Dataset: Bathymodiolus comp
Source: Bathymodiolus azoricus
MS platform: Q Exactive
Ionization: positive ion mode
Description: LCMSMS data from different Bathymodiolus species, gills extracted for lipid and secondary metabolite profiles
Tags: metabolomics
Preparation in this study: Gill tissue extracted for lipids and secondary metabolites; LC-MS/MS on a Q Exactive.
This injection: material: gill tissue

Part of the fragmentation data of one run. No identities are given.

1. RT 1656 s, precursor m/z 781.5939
(104.1075,11.5); (337.2711,100.0); (338.2737,9.2); (467.3107,18.6)

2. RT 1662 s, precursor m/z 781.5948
(104.1073,13.5); (337.2709,100.0); (338.2739,10.8); (467.3106,19.8)

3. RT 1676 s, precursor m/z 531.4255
(86.0970,4.4); (104.1074,14.8); (277.1977,6.9); (295.2115,52.8); (296.2128,7.0); (313.2221,100.0); (314.2244,14.0); (317.1463,6.0);
(331.2326,37.9); (332.2357,4.5); (341.1449,4.3); (345.1421,4.8); (375.1865,7.4); (473.2641,7.6); (489.0811,4.2)

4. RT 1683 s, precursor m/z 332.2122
(57.0707,4.2); (69.0705,3.6); (71.0862,3.4); (83.0862,3.5); (97.1016,3.2); (98.9846,38.4); (176.9889,3.5); (242.8640,4.4);
(259.8776,8.9); (260.8748,25.9); (268.2634,8.2); (269.2669,20.8); (270.2699,74.6); (271.2723,6.8); (285.8572,3.3); (286.8539,10.2);
(303.8678,10.3); (304.8646,31.0); (319.2115,4.6); (332.2124,100.0)

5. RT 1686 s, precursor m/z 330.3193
(98.9845,13.3); (258.8771,4.3); (268.2633,100.0); (269.2666,61.6); (302.8669,5.5)

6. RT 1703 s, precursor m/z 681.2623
(184.0732,4.5); (272.9831,15.1); (274.9793,20.5); (315.1299,19.9); (317.1501,26.9); (319.1431,19.7); (335.1548,11.3); (337.1528,5.3);
(348.9900,11.2); (349.9932,4.1); (350.9867,100.0); (351.2521,5.1); (353.2658,29.5)

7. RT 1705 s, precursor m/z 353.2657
(72.0280,2.0); (83.0863,2.0); (97.1016,2.5); (139.9911,2.2); (235.2057,4.1); (238.7554,2.2); (319.1258,4.4); (321.1414,4.0);
(339.1511,3.1); (353.2657,100.0)

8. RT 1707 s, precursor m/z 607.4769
(104.1073,7.3); (184.0733,6.8); (295.2117,12.0); (313.2219,25.0); (313.2736,9.3); (331.2344,11.5); (333.2484,10.4); (369.2483,100.0);
(370.2508,15.9); (371.2650,7.6); (527.3102,11.7); (607.4793,8.0)

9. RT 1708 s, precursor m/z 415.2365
(295.1927,15.5); (313.2047,100.0); (314.2084,6.4); (331.2153,89.5); (332.2188,7.6); (369.2327,4.7)

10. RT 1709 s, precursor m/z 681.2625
(86.0970,4.5); (104.1073,7.3); (184.0735,5.1); (203.0084,17.7); (262.0812,6.5); (272.9814,19.0); (274.9786,26.4); (315.1300,15.1);
(317.1447,18.1); (319.1429,18.3); (335.1550,4.1); (337.1545,6.0); (348.9903,13.8); (350.9863,100.0); (353.2655,34.2); (354.2663,5.1);
(578.1727,4.1); (635.2769,5.8); (653.2891,4.6)

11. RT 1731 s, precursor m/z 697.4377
(104.1074,13.3); (239.0411,6.1); (305.2469,16.5); (351.1653,20.5); (367.1624,5.1); (369.1766,100.0); (370.1802,7.7)

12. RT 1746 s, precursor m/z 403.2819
(104.1075,1.9); (128.8766,1.5); (129.0186,1.7); (184.0735,1.5); (185.0818,2.0); (188.1633,1.3); (237.1275,1.4); (283.2635,2.3);
(313.1979,2.4); (331.2099,2.1); (403.2826,100.0)

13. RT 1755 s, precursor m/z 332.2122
(57.0705,4.0); (95.0858,2.8); (98.9846,32.3); (176.9888,2.8); (242.8639,4.6); (258.8766,4.0); (259.8774,9.9); (260.8747,32.1);
(268.2635,6.2); (269.2664,18.4); (270.2697,64.2); (271.2727,6.2); (285.8562,3.4); (286.8540,10.6); (302.8666,3.0); (303.8672,12.5);
(304.8647,38.8); (332.2123,100.0)

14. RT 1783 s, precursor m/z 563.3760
(104.1074,1.7); (184.0733,21.4); (185.0773,2.2); (327.1622,1.8); (563.3769,100.0)

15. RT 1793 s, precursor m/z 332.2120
(57.0706,3.0); (98.9846,32.8); (176.9890,3.5); (180.8639,2.9); (240.1007,2.9); (242.8641,5.4); (258.8768,3.7); (259.8775,10.8);
(260.8747,33.0); (268.2632,6.2); (269.2668,19.6); (270.2698,68.4); (271.2731,6.4); (285.8577,4.2); (286.8541,11.3); (302.8664,3.0);
(303.8672,12.8); (304.8645,37.4); (332.2124,100.0)

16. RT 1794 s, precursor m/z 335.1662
(89.0602,3.9); (238.2163,8.0); (241.0518,7.5); (262.8739,12.8); (274.1930,12.8); (288.8527,3.9); (303.2160,13.0); (306.8633,15.0);
(315.1287,3.9); (317.1454,4.9); (321.2273,89.6); (322.2298,10.8); (331.1354,9.3); (333.1507,50.9); (335.1664,100.0)

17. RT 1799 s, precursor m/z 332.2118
(98.9846,34.1); (176.9889,3.2); (242.8634,5.4); (258.8773,3.4); (259.8773,10.0); (260.8747,33.1); (268.2633,8.1); (269.2667,18.5);
(270.2698,67.0); (271.2729,6.8); (285.8558,3.2); (286.8537,10.9); (302.8665,3.9); (303.8674,12.0); (304.8646,38.3); (332.2124,100.0)

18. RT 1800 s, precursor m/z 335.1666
(95.0875,4.2); (135.1169,5.2); (229.0503,3.7); (238.2164,8.5); (241.0517,6.7); (262.8738,16.0); (274.1932,13.2); (288.8527,4.9);
(303.2158,12.7); (306.8631,18.5); (315.1302,5.3); (317.1456,5.1); (321.2273,90.8); (322.2302,11.1); (331.1353,9.2); (333.1507,48.9);
(335.1663,100.0)

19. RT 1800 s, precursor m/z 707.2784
(57.0503,4.6); (73.0494,4.2); (104.1074,17.7); (184.0736,5.2); (236.7452,5.0); (240.2759,4.3); (272.9817,9.8); (273.9825,4.3);
(274.9803,19.2); (279.2282,5.5); (316.7201,4.2); (319.1940,18.3); (337.2050,16.8); (343.1617,41.0); (345.1588,27.3); (347.1619,6.5);
(348.9904,10.2); (349.9935,7.4); (350.9869,100.0); (379.2812,50.3); (380.2846,10.9); (388.3118,4.3)

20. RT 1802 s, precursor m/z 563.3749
(86.0969,2.3); (184.0733,40.2); (185.0770,2.6); (343.1612,2.2); (345.1788,5.5); (563.3766,100.0)

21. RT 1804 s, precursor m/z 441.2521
(59.0499,8.4); (81.0705,4.1); (321.2091,32.0); (339.2203,100.0); (340.2232,8.9); (357.2308,14.6)

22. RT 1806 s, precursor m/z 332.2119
(57.0707,2.8); (98.9846,33.4); (242.8639,5.0); (258.8777,3.7); (259.8777,9.2); (260.8748,31.7); (268.2636,7.6); (269.2667,19.9);
(270.2700,67.3); (271.2731,7.3); (285.8558,4.3); (286.8538,10.5); (303.8675,14.2); (304.8646,38.7); (332.2126,100.0)

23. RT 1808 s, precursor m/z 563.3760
(86.0969,1.5); (184.0734,28.0); (185.0771,1.6); (345.1789,1.5); (563.3770,100.0)

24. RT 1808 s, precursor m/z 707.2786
(52.9640,5.2); (102.0263,6.2); (184.0737,9.6); (186.9932,7.3); (272.9830,13.1); (274.9797,23.7); (299.0634,6.6); (319.1948,30.0);
(324.3929,7.0); (337.2060,27.9); (341.1457,6.9); (343.1627,47.9); (345.1599,32.0); (350.9879,100.0); (379.2829,52.3); (380.2837,8.7)

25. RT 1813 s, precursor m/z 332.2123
(98.9846,29.9); (176.9891,3.1); (242.8640,4.2); (258.8774,3.5); (259.8777,9.7); (260.8747,33.0); (268.2634,7.6); (269.2666,14.5);
(270.2698,56.7); (271.2725,5.9); (285.8566,3.2); (286.8539,11.4); (303.8676,12.6); (304.8646,36.6); (332.2125,100.0)

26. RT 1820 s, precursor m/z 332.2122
(57.0706,2.6); (98.9846,29.3); (176.9891,3.6); (242.8636,5.5); (258.8769,3.8); (259.8774,9.5); (260.8748,33.0); (268.2636,7.0);
(269.2666,19.4); (270.2699,59.5); (271.2727,4.2); (285.8569,3.2); (286.8540,11.4); (303.8674,14.0); (304.8646,39.7); (332.2127,100.0)

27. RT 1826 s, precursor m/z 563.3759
(86.0970,2.0); (184.0734,29.9); (185.0771,1.8); (563.3771,100.0)

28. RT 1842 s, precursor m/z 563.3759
(86.0969,1.8); (104.1073,1.4); (184.0733,33.6); (185.0772,2.5); (563.3768,100.0)

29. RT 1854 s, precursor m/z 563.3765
(104.1076,0.9); (184.0733,18.9); (185.0770,0.9); (563.3766,100.0)

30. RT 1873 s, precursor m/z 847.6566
(184.0733,6.3); (435.3232,100.0); (436.3267,14.6); (453.3341,21.2)

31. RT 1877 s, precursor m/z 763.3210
(184.0736,14.8); (272.9826,16.1); (274.9799,19.0); (348.9908,16.0); (349.9921,4.6); (350.9870,100.0); (351.2489,4.4); (434.2069,4.2);
(502.2385,4.0)

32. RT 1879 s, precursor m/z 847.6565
(435.3232,100.0); (436.3267,11.5); (453.3342,14.6)

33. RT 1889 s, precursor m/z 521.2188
(104.1074,21.7); (167.0554,9.2); (172.9522,4.2); (184.0730,33.3); (225.9469,7.8); (228.9789,22.3); (246.9897,11.2); (299.0619,9.4);
(301.0599,7.9); (311.1893,23.8); (343.1604,7.9); (345.1575,4.6); (365.3218,9.3); (391.1547,9.2); (393.3161,14.2); (411.3269,4.6);
(429.1689,18.0); (441.3521,9.5); (447.1818,100.0); (448.1841,10.4); (465.1920,22.3); (475.2500,9.7)

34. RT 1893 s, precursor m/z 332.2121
(57.0706,2.6); (69.0706,3.2); (95.0861,2.8); (98.9846,27.9); (176.9889,2.8); (242.8643,6.2); (258.8771,5.4); (259.8778,11.6);
(260.8750,38.2); (268.2635,7.7); (269.2668,18.1); (270.2699,62.9); (271.2730,6.8); (285.8564,4.9); (286.8540,11.8); (302.8664,3.1);
(303.8676,15.8); (304.8646,43.3); (332.2125,100.0)

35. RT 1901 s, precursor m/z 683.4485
(104.1072,8.0); (301.1407,100.0); (359.0291,4.1)

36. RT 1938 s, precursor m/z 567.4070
(57.0706,5.4); (71.0862,4.7); (95.0860,4.0); (309.1511,9.8); (311.1648,7.7); (315.2378,10.3); (327.1609,9.5); (329.1770,59.2);
(330.1804,4.8); (333.2482,100.0); (334.2505,10.7); (347.1879,47.3); (353.1817,11.8); (365.1985,4.9)

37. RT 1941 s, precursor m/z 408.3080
(81.0191,100.0); (89.0602,4.9); (94.0268,33.6); (101.0601,7.9); (108.0425,9.0); (122.0578,8.1); (136.0733,11.7); (137.0806,4.1);
(150.0886,13.3); (164.1046,12.3); (178.1205,13.3); (192.1360,10.2); (206.1515,11.5); (221.1754,8.3); (248.1618,6.2); (250.1776,64.0);
(266.1723,19.4); (317.1463,5.4)

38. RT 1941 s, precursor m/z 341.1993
(295.1928,17.2); (313.2045,100.0); (314.2079,7.7); (319.1255,8.0); (321.1409,19.1); (331.2151,91.1); (332.2185,6.8)

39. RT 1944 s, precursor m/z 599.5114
(59.0501,15.5); (101.0603,4.3); (309.1505,4.3); (311.1648,6.1); (315.2383,10.6); (319.1427,4.5); (329.1784,35.7); (330.1794,4.1);
(333.2495,100.0); (334.2519,14.2); (343.1642,13.4); (347.1890,31.3); (571.4810,10.7)

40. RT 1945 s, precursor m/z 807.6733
(184.0730,6.1); (295.1932,15.5); (313.2045,100.0); (314.2075,7.5); (331.2153,83.4); (332.2188,5.0)
